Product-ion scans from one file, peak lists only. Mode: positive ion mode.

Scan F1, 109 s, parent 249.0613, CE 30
{249.0613, 999}
{117.9879, 23}
{61.7215, 14}
{61.5725, 24}
{60.2204, 13}
{55.2083, 15}
{51.3075, 17}

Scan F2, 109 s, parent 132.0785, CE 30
{132.0811, 999}
{126.9611, 87}
{117.0577, 174}
{115.0543, 109}
{107.9504, 93}
{90.9411, 78}
{90.9034, 66}
{89.9408, 104}
{84.0452, 69}
{58.0293, 85}
{57.0344, 213}

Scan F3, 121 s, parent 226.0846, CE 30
{142.1785, 237}
{96.8621, 218}
{90.9823, 222}
{90.9774, 999}

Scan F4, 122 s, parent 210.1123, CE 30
{210.1107, 999}
{204.9392, 44}
{132.8765, 36}
{95.0792, 33}
{77.0822, 37}
{65.0145, 37}

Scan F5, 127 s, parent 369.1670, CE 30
{239.8457, 56}
{182.0815, 999}
{164.0709, 735}
{69.9267, 54}

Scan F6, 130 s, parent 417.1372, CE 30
{417.1366, 582}
{384.9721, 48}
{317.0845, 999}
{317.0576, 27}
{298.7303, 37}
{288.3168, 46}
{278.2570, 34}
{263.1310, 45}
{256.9706, 38}
{235.7695, 37}
{196.8898, 39}
{181.9387, 41}
{142.9831, 38}
{129.9452, 32}
{113.1086, 34}
{89.9800, 32}
{87.8985, 35}

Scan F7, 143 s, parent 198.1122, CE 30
{198.1108, 368}
{180.0999, 999}
{146.8895, 49}
{96.8639, 69}
{77.9918, 52}
{60.8956, 63}

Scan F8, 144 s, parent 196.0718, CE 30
{193.2722, 999}
{54.0318, 931}

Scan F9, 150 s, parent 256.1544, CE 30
{256.1526, 446}
{250.9397, 89}
{238.1422, 88}
{232.9270, 92}
{224.1264, 999}
{96.8741, 56}
{96.8659, 50}
{52.8960, 47}

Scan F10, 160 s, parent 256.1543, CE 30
{256.1526, 294}
{250.9356, 44}
{238.1413, 121}
{232.9290, 70}
{224.1263, 999}
{204.9319, 52}
{96.8638, 76}

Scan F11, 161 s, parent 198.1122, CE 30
{198.1105, 124}
{166.0842, 578}
{151.0973, 999}
{128.8284, 39}
{127.0247, 62}
{119.8603, 40}
{108.0428, 199}
{96.8638, 46}
{95.0348, 100}
{94.0271, 980}
{90.9776, 44}
{81.0193, 182}
{68.9687, 39}

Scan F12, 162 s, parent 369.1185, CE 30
{278.9929, 31}
{177.0548, 999}
{161.1804, 29}
{145.0285, 187}
{143.0778, 27}
{135.8761, 28}
{117.8467, 27}
{104.8701, 30}
{51.9147, 26}

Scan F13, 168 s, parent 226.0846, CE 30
{209.1188, 335}
{119.7816, 385}
{102.2087, 367}
{91.2909, 337}
{90.9776, 999}
{74.5172, 359}
{64.1694, 354}
{56.6522, 356}
{50.6707, 335}

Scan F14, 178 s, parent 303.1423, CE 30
{303.1420, 999}
{285.0406, 36}
{257.0451, 61}
{229.0502, 36}
{165.0183, 41}
{96.8643, 65}

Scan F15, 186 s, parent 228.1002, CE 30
{215.7949, 536}
{187.8943, 514}
{170.1189, 665}
{154.0682, 490}
{100.1128, 999}
{97.9158, 458}

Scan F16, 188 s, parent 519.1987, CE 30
{500.3641, 35}
{432.7359, 35}
{399.9692, 35}
{343.9266, 30}
{334.0898, 39}
{205.2123, 32}
{204.0658, 999}
{195.2181, 31}
{190.0505, 48}
{172.0394, 99}
{168.9735, 30}
{166.0866, 119}
{166.0132, 32}
{138.0914, 45}
{134.0459, 28}
{122.0609, 39}
{105.0218, 28}
{96.8671, 94}
{61.0932, 29}

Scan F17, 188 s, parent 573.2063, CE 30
{573.2068, 999}
{541.1816, 221}
{148.0347, 66}
{60.9088, 59}

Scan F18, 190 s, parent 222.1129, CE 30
{222.1113, 999}
{178.1231, 374}
{119.0497, 269}
{96.8644, 176}
{60.8979, 221}
{58.0660, 226}
{56.9201, 97}
{50.0409, 106}

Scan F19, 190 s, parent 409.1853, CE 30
{409.1835, 999}
{349.6840, 27}
{340.9522, 26}
{247.9872, 25}
{238.8861, 32}
{225.9797, 25}
{225.9243, 24}
{203.0531, 55}
{117.0243, 26}
{107.0109, 36}
{81.9805, 24}
{72.9587, 26}
{63.9612, 25}
{61.0166, 50}
{53.0328, 24}
{52.9135, 26}

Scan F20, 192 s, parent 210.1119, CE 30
{210.1107, 999}
{193.1241, 42}
{183.5587, 45}
{96.3079, 38}
{76.7187, 37}
{57.6063, 41}

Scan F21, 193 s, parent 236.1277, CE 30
{236.1261, 999}
{175.1733, 52}
{123.9233, 51}
{113.9412, 49}
{96.8646, 131}
{60.0750, 116}

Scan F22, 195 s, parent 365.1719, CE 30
{301.1186, 83}
{283.1082, 96}
{258.7313, 54}
{255.1128, 297}
{247.3000, 57}
{243.9743, 45}
{212.0920, 655}
{211.7758, 52}
{203.0535, 122}
{194.0813, 999}
{185.0427, 61}
{166.0861, 275}
{117.9767, 51}
{96.8672, 101}
{96.8621, 65}
{74.0673, 43}
{65.9371, 46}
{63.9803, 49}
{59.9281, 150}

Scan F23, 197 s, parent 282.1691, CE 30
{282.1682, 999}
{210.2244, 36}
{191.4580, 36}
{142.6466, 37}
{67.0144, 33}
{61.4364, 29}

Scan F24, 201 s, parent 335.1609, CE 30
{278.7013, 77}
{230.1963, 57}
{182.0815, 625}
{164.0708, 999}
{139.8521, 57}
{109.0952, 60}
{96.8654, 136}
{84.9941, 69}
{67.0165, 63}
{66.9598, 57}
{60.9428, 65}
{60.0299, 196}

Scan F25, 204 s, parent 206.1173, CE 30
{206.1160, 999}
{143.2904, 131}
{133.8068, 133}
{116.0532, 202}
{70.3402, 178}
{61.0084, 220}

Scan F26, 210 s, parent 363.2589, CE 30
{350.2905, 316}
{255.1708, 543}
{241.1722, 345}
{239.9848, 374}
{232.0414, 366}
{227.1758, 470}
{210.1489, 999}
{182.1541, 518}
{145.1343, 488}
{139.0801, 337}
{128.1078, 304}
{128.0713, 628}
{108.8847, 290}
{100.1131, 482}
{98.1043, 277}
{96.8657, 402}
{83.0865, 487}

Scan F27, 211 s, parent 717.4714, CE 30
{717.4708, 999}
{676.8286, 19}
{252.0175, 17}
{182.1675, 19}
{166.1677, 23}
{88.9420, 16}

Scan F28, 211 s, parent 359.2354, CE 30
{359.2340, 999}
{350.7298, 28}
{350.2292, 46}
{336.2262, 12}
{326.2832, 12}
{210.1494, 18}
{209.1654, 24}
{96.8669, 25}
{96.8609, 15}
{81.9907, 12}
{60.0756, 42}
{60.0728, 13}

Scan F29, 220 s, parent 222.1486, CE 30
{222.1467, 999}
{178.1234, 261}
{124.9429, 116}
{119.0499, 195}
{58.0662, 223}

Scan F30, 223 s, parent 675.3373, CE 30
{675.3368, 999}
{573.0403, 10}
{237.2665, 9}
{230.7774, 9}
{168.8300, 11}
{152.8936, 9}
{96.8667, 37}
{95.8951, 9}
{81.9285, 9}
{75.0379, 55}
{66.0111, 9}
{56.0080, 8}

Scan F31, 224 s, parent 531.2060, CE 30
{516.9899, 52}
{466.1782, 47}
{415.2262, 92}
{364.1139, 57}
{361.1107, 799}
{298.8420, 48}
{281.1536, 705}
{263.1434, 999}
{245.1329, 131}
{237.1648, 63}
{235.1484, 631}
{208.0953, 59}
{151.9537, 44}
{129.8595, 44}
{58.9326, 53}

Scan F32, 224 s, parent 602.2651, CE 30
{576.5114, 387}
{536.5463, 355}
{485.8929, 325}
{397.1294, 368}
{376.4639, 362}
{339.2916, 318}
{281.1547, 617}
{263.1432, 341}
{251.1803, 268}
{240.7528, 323}
{232.1262, 314}
{179.9087, 311}
{160.0514, 315}
{141.0544, 283}
{132.0163, 369}
{109.9898, 290}
{96.8663, 977}
{61.0470, 283}
{59.9204, 999}
{54.9454, 310}

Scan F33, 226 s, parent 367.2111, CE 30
{367.2100, 999}
{349.1985, 121}
{279.7470, 65}
{219.7515, 59}
{195.0998, 97}
{110.9228, 75}
{103.8599, 64}
{96.8670, 67}
{81.9845, 74}

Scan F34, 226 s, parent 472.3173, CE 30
{472.3182, 999}
{435.3376, 52}
{210.1497, 43}
{209.1665, 46}
{186.0116, 39}
{82.9992, 43}
{72.9628, 42}

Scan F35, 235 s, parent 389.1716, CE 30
{357.1429, 34}
{345.1862, 25}
{269.1129, 25}
{204.0658, 999}
{172.0393, 60}
{166.0868, 34}
{142.1175, 26}
{127.9606, 24}
{122.0605, 30}
{102.8648, 24}
{89.9300, 24}
{85.9075, 22}
{67.9501, 26}
{52.9142, 31}

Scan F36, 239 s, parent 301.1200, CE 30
{301.1185, 35}
{283.1081, 227}
{257.1290, 20}
{255.1407, 26}
{255.1131, 999}
{241.0972, 280}
{240.0889, 29}
{227.1184, 74}
{212.1068, 25}
{60.0548, 35}

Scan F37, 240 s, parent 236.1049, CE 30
{124.8506, 889}
{96.6736, 999}

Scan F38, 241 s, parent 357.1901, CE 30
{357.1886, 999}
{335.8166, 16}
{322.6982, 20}
{247.8790, 19}
{244.1695, 19}
{236.8008, 18}
{230.2517, 17}
{221.0796, 18}
{187.8007, 17}
{163.1409, 17}
{143.9893, 19}
{133.0076, 22}
{96.8656, 34}
{95.8809, 16}
{90.9774, 22}
{80.0457, 19}
{60.0468, 62}
{59.0187, 17}
{54.0541, 17}

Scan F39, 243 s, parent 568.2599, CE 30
{406.7228, 77}
{381.1367, 569}
{375.1748, 75}
{301.1805, 110}
{297.3086, 72}
{283.1697, 999}
{265.1586, 275}
{255.1732, 76}
{247.1481, 103}
{237.1630, 86}
{147.1179, 93}
{140.9868, 79}
{96.8691, 102}
{96.8646, 257}

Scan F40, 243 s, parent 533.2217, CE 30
{471.3741, 72}
{452.8065, 76}
{403.8877, 79}
{391.0596, 72}
{363.1258, 187}
{346.6706, 65}
{283.1676, 67}
{265.1592, 999}
{247.1485, 93}
{237.1635, 395}
{223.1485, 143}
{217.8368, 64}
{171.0804, 226}
{146.9888, 81}
{138.0933, 67}
{107.0855, 70}
{105.1006, 65}
{103.9127, 76}
{96.8680, 152}
{96.8620, 118}
{95.0492, 62}
{91.1224, 62}
{70.1006, 68}
{69.0238, 61}
{67.0978, 69}
{60.9005, 116}

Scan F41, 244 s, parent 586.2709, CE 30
{440.4371, 454}
{417.2420, 918}
{399.2342, 757}
{289.2781, 535}
{289.1594, 742}
{281.1538, 591}
{265.1584, 999}
{263.1437, 733}
{154.0997, 553}
{73.0802, 468}

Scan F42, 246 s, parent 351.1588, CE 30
{214.0179, 674}
{90.9775, 681}
{60.9904, 647}
{60.9602, 999}

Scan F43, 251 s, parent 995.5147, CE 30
{509.2519, 999}
{96.8636, 27}

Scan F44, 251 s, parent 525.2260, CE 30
{480.7641, 290}
{408.4802, 367}
{404.4616, 251}
{367.4419, 291}
{345.8730, 346}
{296.7716, 292}
{281.0459, 294}
{247.7720, 281}
{246.0299, 276}
{240.2648, 311}
{222.0370, 256}
{207.9002, 301}
{171.1082, 268}
{158.9245, 274}
{132.9901, 298}
{119.9078, 270}
{107.9508, 268}
{106.9475, 341}
{103.9617, 273}
{103.0289, 266}
{96.8645, 673}
{77.0789, 311}
{60.0727, 999}
{52.9383, 274}

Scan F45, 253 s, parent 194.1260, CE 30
{135.0445, 999}
{102.0901, 91}
{58.0662, 340}

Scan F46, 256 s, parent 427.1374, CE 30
{427.1358, 999}
{347.2534, 439}
{330.8808, 443}
{262.9053, 379}
{244.8552, 417}
{230.0533, 462}
{182.8956, 385}

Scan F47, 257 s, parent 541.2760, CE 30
{541.2786, 999}
{523.2664, 33}
{381.1871, 27}
{294.9771, 38}
{120.9251, 30}
{102.9659, 31}
{96.8660, 35}

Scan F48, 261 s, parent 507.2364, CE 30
{507.2364, 999}
{474.8923, 36}
{403.6511, 33}
{377.8156, 39}
{264.7166, 32}
{96.8677, 30}

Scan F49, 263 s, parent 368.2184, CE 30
{350.2284, 799}
{298.7663, 494}
{260.7683, 440}
{226.8224, 391}
{183.9955, 409}
{117.9329, 431}
{96.8655, 999}
{91.1110, 432}
{67.0820, 377}
{59.0504, 603}

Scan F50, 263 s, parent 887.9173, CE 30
{705.7070, 45}
{666.3302, 48}
{643.3434, 44}
{635.3397, 41}
{570.2473, 223}
{569.2430, 751}
{565.5704, 43}
{511.2596, 41}
{490.2871, 229}
{489.2856, 714}
{471.2751, 139}
{454.2674, 50}
{453.2650, 120}
{436.2518, 47}
{435.2538, 104}
{417.2418, 78}
{398.1359, 229}
{397.1322, 999}
{379.1219, 90}
{318.1779, 99}
{317.1751, 473}
{301.1823, 47}
{300.1679, 66}
{299.1646, 270}
{281.1536, 121}
{235.0646, 40}
{159.1170, 56}
{147.1168, 90}

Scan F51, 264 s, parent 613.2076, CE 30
{613.2071, 999}
{598.7045, 44}
{557.0449, 45}
{515.2385, 56}
{493.2570, 454}
{477.6511, 42}
{447.6689, 39}
{443.9115, 41}
{423.7283, 46}
{378.1436, 40}
{376.6905, 42}
{343.0331, 40}
{296.7113, 42}
{295.7684, 40}
{295.7302, 41}
{276.6962, 41}
{270.9738, 40}
{225.1004, 44}
{206.9063, 43}
{177.0975, 40}
{153.8599, 40}
{142.9388, 838}
{136.9683, 42}
{123.9284, 41}
{96.8646, 74}
{75.9287, 43}
{60.0702, 90}
{60.0625, 150}
